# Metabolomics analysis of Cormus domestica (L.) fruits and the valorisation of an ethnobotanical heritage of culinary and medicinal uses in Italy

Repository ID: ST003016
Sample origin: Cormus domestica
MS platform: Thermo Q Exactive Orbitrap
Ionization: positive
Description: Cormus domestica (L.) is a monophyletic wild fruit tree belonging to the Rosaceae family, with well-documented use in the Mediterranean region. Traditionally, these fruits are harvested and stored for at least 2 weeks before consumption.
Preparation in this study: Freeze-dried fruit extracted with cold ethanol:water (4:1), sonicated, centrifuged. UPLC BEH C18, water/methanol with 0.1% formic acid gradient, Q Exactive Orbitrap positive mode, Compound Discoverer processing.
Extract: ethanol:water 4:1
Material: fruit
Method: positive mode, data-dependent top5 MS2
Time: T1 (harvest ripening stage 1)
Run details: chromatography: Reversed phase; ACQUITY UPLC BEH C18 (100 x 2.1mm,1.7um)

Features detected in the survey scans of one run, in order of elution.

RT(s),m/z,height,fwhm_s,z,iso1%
345,249.110,3.3e6,4,1,13
345,227.128,2.0e6,5,-,-
345,141.091,1.7e6,95,-,-
345,261.110,7.9e5,4,-,-
345,313.126,5.6e5,16,-,-
346,267.120,2.1e6,6,1,15
346,318.227,1.4e6,7,-,-
346,275.052,1.3e6,4,-,-
346,270.097,7.5e5,3,-,-
346,373.317,7.5e5,3,-,-
346,121.065,6.5e5,13,-,-
346,290.196,5.4e5,7,-,-
346,262.165,5.4e5,7,-,-
347,360.256,5.2e6,3,2,46
347,155.106,3.8e6,6,1,11
347,545.199,2.8e6,3,-,-
347,262.201,2.7e6,4,-,-
347,99.080,2.2e6,4,-,-
347,187.133,1.9e6,5,-,-
347,173.117,1.5e6,9,-,-
347,697.522,1.4e6,3,-,-
347,197.078,1.4e6,10,-,-
347,345.169,1.1e6,3,-,-
347,331.154,1.1e6,3,-,-
347,221.117,1.1e6,3,-,-
347,211.096,9.2e5,7,-,-
347,540.244,7.9e5,3,-,-
347,342.264,7.6e5,6,-,-
347,255.099,7.4e5,4,-,-
347,297.167,7.2e5,15,-,-
347,215.128,6.8e5,5,-,-
347,234.170,5.4e5,3,-,-
348,219.123,5.4e6,3,-,-
348,355.172,4.5e6,6,1,17
348,431.167,3.0e6,3,-,-
348,173.081,2.7e6,3,-,-
348,201.112,2.5e6,3,-,-
348,127.075,1.5e6,5,-,-
348,155.070,1.4e6,4,-,-
348,137.060,1.2e6,5,-,-
348,627.241,9.7e5,4,-,-
348,134.996,5.0e6,9,-,-
348,163.075,3.3e6,4,-,-
348,153.127,2.9e6,5,-,-
348,323.146,2.2e6,6,1,17
348,131.049,2.0e6,4,-,-
348,397.126,1.3e6,3,-,-
348,350.218,7.6e5,5,-,-
348,318.191,6.4e5,5,-,-
348,393.188,5.8e5,6,-,-
349,517.225,3.3e6,4,1,23
349,512.270,1.2e6,4,-,-
349,343.173,1.2e6,7,-,-
349,375.165,7.3e5,3,-,-
349,228.159,7.2e5,6,-,-
350,415.157,2.2e6,4,1,18
350,233.115,2.1e6,7,-,-
350,167.104,1.5e6,4,-,-
350,267.157,1.4e6,4,-,-
350,417.118,1.2e6,3,-,-
350,265.105,1.1e6,11,-,-
350,243.123,9.6e5,5,-,-
350,193.122,7.0e5,8,-,-
350,393.175,6.8e5,3,-,-
350,409.183,5.8e5,5,-,-
350,256.190,5.7e5,6,-,-
351,253.104,5.4e6,4,1,12
351,389.142,1.3e6,3,-,-
351,251.185,1.1e6,10,-,-
351,276.180,9.4e5,4,-,-
351,173.078,9.1e5,29,-,-
351,248.149,7.1e5,4,-,-
352,313.162,6.5e6,3,1,14
352,273.167,4.4e6,10,1,11
352,107.070,1.6e6,8,-,-
352,208.191,1.5e6,6,-,-
352,101.096,8.0e5,38,-,-
352,299.183,6.1e5,4,-,-
353,173.985,3.3e6,13,-,-
353,249.112,1.9e6,4,-,-
353,337.700,1.0e6,3,-,-
353,471.220,8.8e5,3,-,-
353,341.193,8.6e5,6,-,-
353,180.159,8.3e5,6,-,-
353,89.060,7.9e5,11,-,-
353,575.209,6.8e5,3,-,-
353,216.159,2.6e6,4,-,-
353,153.034,1.2e6,217,-,-
353,449.106,7.9e5,3,-,-
354,294.709,3.3e6,3,-,-
354,611.485,3.3e6,3,1,32
354,310.677,2.7e6,3,-,-
354,583.454,2.2e6,3,-,-
354,604.383,1.5e6,4,-,-
354,207.099,1.3e6,6,-,-
354,137.132,9.8e5,10,-,-
354,316.174,6.9e5,3,-,-
354,310.172,6.2e5,4,-,-
355,289.070,1.6e6,4,-,-
355,225.148,1.0e6,4,-,-
355,451.157,9.3e5,3,-,-
355,318.191,7.6e5,3,-,-
355,288.989,7.6e5,50,-,-
355,247.130,7.6e5,4,-,-
355,207.138,6.2e5,5,-,-
356,257.136,3.2e6,7,1,17
356,332.258,1.6e6,4,-,-
356,271.152,1.5e6,6,-,-
356,436.217,1.4e6,3,-,-
356,143.034,1.4e6,13,-,-
356,277.141,1.3e6,7,-,-
356,318.227,1.1e6,6,-,-
356,396.309,8.1e5,3,-,-
356,255.159,7.9e5,7,-,-
356,237.148,7.5e5,7,-,-
356,249.045,5.5e5,123,-,-
356,107.049,5.4e5,3,-,-
357,275.091,6.1e6,4,1,19
357,289.164,4.0e6,4,-,-
357,459.126,3.2e6,4,-,-
357,473.199,2.9e6,4,-,-
357,441.173,2.7e6,4,-,-
357,461.856,1.4e6,3,-,-
357,299.147,1.4e6,4,-,-
357,128.980,9.8e5,133,-,-
357,627.241,9.6e5,4,-,-
357,472.848,9.4e5,3,-,-
357,262.201,8.7e5,3,-,-
357,181.029,8.5e5,190,-,-
357,353.193,8.2e5,11,-,-
357,149.096,7.9e5,4,-,-
357,219.102,6.9e5,4,-,-
357,401.180,6.5e5,6,-,-
357,172.206,5.5e6,6,1,13
357,107.085,4.2e6,32,1,8
357,151.112,3.8e6,11,1,10
357,321.131,3.0e6,4,-,-
357,183.078,1.7e6,6,-,-
357,191.104,1.1e6,11,-,-
357,307.151,1.0e6,7,-,-
357,205.060,9.0e5,6,-,-
357,135.080,6.0e5,11,-,-
358,111.117,1.8e6,4,-,-
358,129.127,1.7e6,4,-,-
358,297.131,1.6e6,5,-,-
358,161.096,1.5e6,7,-,-
358,285.131,6.4e5,5,-,-
358,201.088,5.5e5,6,-,-
359,463.215,5.1e6,3,1,23
359,281.172,2.3e6,5,-,-
359,309.167,1.9e6,4,-,-
359,162.991,1.3e6,11,-,-
359,261.110,1.1e6,3,-,-
359,441.233,9.3e5,3,-,-
359,133.101,9.1e5,18,-,-
359,147.138,8.0e5,3,-,-
359,189.037,7.7e5,11,-,-
359,393.188,7.5e5,6,-,-
359,309.191,7.4e5,3,-,-
359,223.169,5.9e5,7,-,-
360,577.225,8.1e5,3,-,-
360,167.070,7.8e5,6,-,-
361,171.149,3.8e6,5,1,10
361,253.141,3.4e6,11,-,-
361,279.120,1.0e6,5,-,-
361,276.217,5.9e5,7,-,-
362,323.146,3.5e6,4,1,15
362,242.284,3.0e6,4,1,17
362,353.157,2.5e6,4,-,-
362,265.023,2.1e6,108,-,-
362,149.023,1.1e6,117,-,-
362,193.131,1.1e6,4,-,-
362,213.159,9.2e5,3,-,-
362,346.222,6.7e5,6,-,-
362,195.065,5.4e5,17,-,-
362,479.118,6.2e6,4,1,22
362,173.985,3.0e6,15,-,-
362,481.168,9.9e5,3,-,-
362,195.087,9.2e5,15,-,-
362,277.105,6.4e5,3,-,-
362,415.194,6.2e5,7,-,-
363,647.158,4.5e6,7,1,32
363,340.259,3.6e6,3,2,38
363,317.065,2.0e6,5,-,-
363,441.173,1.9e6,4,-,-
363,351.250,1.8e6,3,2,35
363,431.167,1.2e6,3,-,-
363,436.217,1.0e6,3,-,-
363,181.071,7.9e5,11,-,-
363,345.152,7.5e5,5,-,-
363,332.065,7.0e5,4,-,-
364,625.176,4.5e6,7,1,30
364,427.788,1.6e6,3,2,39
365,227.128,3.2e6,5,-,-
365,429.173,1.7e6,4,-,-
365,353.193,1.5e6,6,-,-
365,211.133,1.4e6,12,-,-
365,343.173,1.2e6,6,-,-
365,348.257,9.1e5,3,-,-
365,233.114,9.1e5,4,-,-
366,326.217,4.6e6,4,-,-
366,309.191,4.0e6,4,-,-
366,147.138,3.7e6,4,-,-
366,311.146,3.4e6,5,-,-
366,393.143,2.7e6,4,-,-
366,153.127,2.3e6,6,-,-
366,347.146,1.7e6,4,-,-
366,417.109,9.3e5,4,-,-
366,361.164,8.9e5,3,-,-
366,409.115,8.7e5,4,-,-
366,283.188,7.3e5,11,-,-
366,334.222,7.2e5,4,-,-
366,399.160,6.1e5,3,-,-
366,260.185,6.4e6,4,1,14
366,329.157,6.3e6,5,-,-
366,487.215,5.5e6,3,1,23
366,115.075,5.1e6,4,-,-
366,177.088,4.9e6,3,-,-
366,97.065,3.5e6,4,-,-
366,281.172,2.5e6,4,-,-
366,137.096,2.3e6,5,-,-
366,121.101,1.9e6,5,-,-
366,553.262,1.7e6,3,-,-
366,333.206,1.2e6,3,-,-
366,179.107,1.2e6,4,-,-
366,482.259,1.1e6,3,-,-
366,157.086,9.1e5,5,-,-
366,253.083,8.3e5,3,-,-
366,95.085,7.1e5,11,-,-
366,163.112,6.1e5,6,-,-
366,352.233,5.3e5,3,-,-
367,487.194,6.2e6,3,1,25
367,481.159,2.3e6,4,-,-
367,295.102,1.4e6,3,-,-
367,403.194,1.1e6,14,-,-
367,197.117,9.6e5,6,-,-
367,133.049,9.1e5,6,-,-
367,143.034,9.1e5,6,-,-
367,435.162,7.9e5,3,-,-
367,435.200,7.1e5,3,-,-
367,334.274,6.6e5,9,-,-
367,443.225,6.4e5,5,-,-
367,119.085,6.3e5,11,-,-
367,453.117,6.0e5,5,-,-
367,457.241,5.9e5,6,-,-
368,399.199,2.5e6,5,1,20
368,115.039,2.0e6,18,-,-
368,248.149,1.6e6,4,-,-
368,401.215,1.1e6,5,-,-
368,384.204,1.0e6,3,-,-
368,451.126,6.8e5,3,-,-
368,218.080,5.4e5,3,-,-
369,276.180,2.1e6,4,-,-
369,381.188,1.8e6,7,1,19
369,369.188,1.3e6,17,-,-
369,197.078,1.2e6,4,-,-
369,123.044,5.7e5,96,-,-
369,193.121,5.6e5,6,-,-
370,325.162,2.5e6,11,-,-
370,357.188,1.3e6,6,-,-
370,529.390,1.0e6,3,-,-
370,385.183,9.7e5,15,-,-
370,518.399,9.1e5,3,2,70
370,452.851,8.9e5,3,-,-
370,540.380,8.2e5,3,-,-
370,463.842,5.3e5,3,-,-
370,279.157,1.3e6,11,-,-
370,453.209,6.4e5,4,-,-
371,129.091,2.6e6,5,-,-
371,183.102,1.7e6,9,-,-
372,267.120,2.5e6,8,1,15
372,387.199,1.2e6,5,-,-
372,297.167,1.1e6,11,-,-
372,393.188,1.1e6,4,-,-
372,205.083,8.3e5,6,-,-
372,329.193,7.7e5,5,-,-
372,397.219,7.2e5,4,-,-
372,397.183,7.1e5,23,-,-
373,257.136,5.8e6,4,1,11
373,311.146,5.7e6,5,1,16
373,195.138,5.6e6,5,1,14
373,213.148,3.6e6,5,1,15
373,258.206,3.4e6,4,1,13
373,230.175,3.1e6,4,-,-
373,162.991,1.3e6,10,-,-
373,252.180,9.5e5,3,-,-
373,334.222,8.1e5,6,-,-
373,280.212,8.0e5,3,-,-
374,211.094,6.5e6,7,1,9
374,323.146,2.7e6,5,1,15
374,191.143,2.3e6,12,1,17
374,143.034,1.1e6,11,-,-
374,145.086,1.0e6,4,-,-
374,318.191,7.7e5,5,-,-
374,206.138,6.3e5,4,-,-
375,253.141,3.0e6,9,1,13
375,126.981,2.0e6,140,-,-
375,217.143,2.0e6,5,-,-
375,269.136,1.1e6,6,-,-
375,140.068,1.0e6,22,-,-
375,203.128,1.0e6,5,-,-
375,349.126,9.0e5,3,-,-
375,189.112,5.3e5,5,-,-
375,463.325,6.6e6,3,1,25
375,287.146,5.2e6,3,1,13
375,441.343,3.0e6,3,1,28
375,229.141,2.4e6,4,-,-
375,90.977,1.1e6,43,-,-
375,401.214,1.1e6,15,-,-
375,251.089,8.0e5,4,-,-
375,207.159,7.6e5,5,-,-
375,282.191,6.5e5,3,-,-
376,249.110,3.3e6,4,-,-
376,169.086,3.0e6,6,1,10
376,251.125,2.7e6,10,-,-
376,337.162,1.4e6,6,-,-
376,395.204,1.1e6,4,-,-
376,277.141,9.7e5,6,-,-
376,163.039,7.4e5,6,-,-
376,217.047,6.1e5,4,-,-
377,473.841,3.9e6,2,-,-
377,407.792,3.5e6,2,-,-
377,417.173,3.1e6,4,-,-
377,135.117,1.6e6,5,-,-
377,395.191,1.6e6,3,-,-
377,249.146,1.1e6,3,-,-
377,233.115,1.0e6,4,-,-
377,350.217,9.7e5,3,-,-
377,171.138,8.4e5,5,-,-
377,356.254,7.7e5,3,-,-
377,359.170,6.3e5,3,-,-
377,221.114,5.6e5,11,-,-
377,130.123,5.3e5,8,-,-
378,396.801,6.4e6,3,2,47
378,306.243,3.6e6,4,-,-
378,377.180,1.1e6,5,-,-
378,241.104,8.6e5,4,-,-
378,308.568,8.4e5,3,-,-
378,211.169,8.3e5,5,-,-
379,696.538,4.5e6,4,1,51
379,75.500,4.0e6,4,-,-
379,717.467,3.2e6,4,1,37
379,75.499,3.1e6,4,-,-
379,370.716,2.6e6,4,-,-
379,366.714,2.4e6,3,-,-
379,85.064,2.4e6,4,-,-
379,114.091,2.2e6,4,-,-
379,369.217,1.8e6,4,2,42
379,75.612,1.6e6,3,-,-
379,382.728,1.4e6,4,2,37
379,375.241,1.1e6,3,-,-
379,769.480,1.0e6,4,-,-
379,350.269,8.9e5,5,-,-
379,361.229,6.1e5,3,-,-
380,372.214,5.7e6,4,2,46
380,368.219,5.0e6,4,2,46
380,77.943,4.7e6,3,-,-
380,235.094,4.4e6,4,-,-
380,373.214,3.9e6,4,2,34
380,77.941,3.6e6,4,-,-
380,213.112,3.5e6,4,-,-
380,159.117,3.3e6,6,1,15
380,724.569,2.9e6,5,1,49
380,167.104,2.7e6,4,-,-
380,177.127,2.6e6,7,1,12
380,396.235,1.9e6,5,2,49
380,230.139,1.8e6,4,-,-
380,78.054,1.7e6,4,-,-
380,393.226,1.6e6,5,2,50
380,352.238,1.4e6,3,-,-
380,78.053,1.2e6,4,-,-
380,763.463,1.0e6,3,-,-
380,370.229,6.1e5,4,-,-
381,325.227,4.4e6,4,-,-
381,332.258,1.8e6,4,-,-
381,217.120,1.7e6,6,-,-
381,167.107,9.9e5,66,-,-
381,145.122,5.8e5,3,-,-
383,311.146,3.5e6,5,-,-
383,419.191,1.0e6,3,-,-
383,306.191,6.1e5,6,-,-
383,441.173,6.1e6,4,1,22
383,153.127,3.7e6,4,-,-
383,436.217,3.6e6,4,-,-
383,281.172,2.2e6,4,-,-
383,233.115,1.6e6,4,-,-
383,211.133,1.6e6,5,-,-
383,383.169,1.1e6,4,-,-
383,401.180,1.1e6,3,-,-
383,318.227,7.3e5,3,-,-
384,325.162,1.5e6,14,1,16
384,337.162,1.4e6,7,-,-
384,162.991,1.3e6,21,-,-
384,493.134,1.3e6,3,-,-
384,515.116,1.2e6,3,-,-
384,192.175,5.6e5,6,-,-
384,379.173,5.5e5,13,-,-
385,209.078,1.9e6,7,-,-
385,397.183,1.1e6,13,-,-
385,244.227,8.4e5,10,-,-
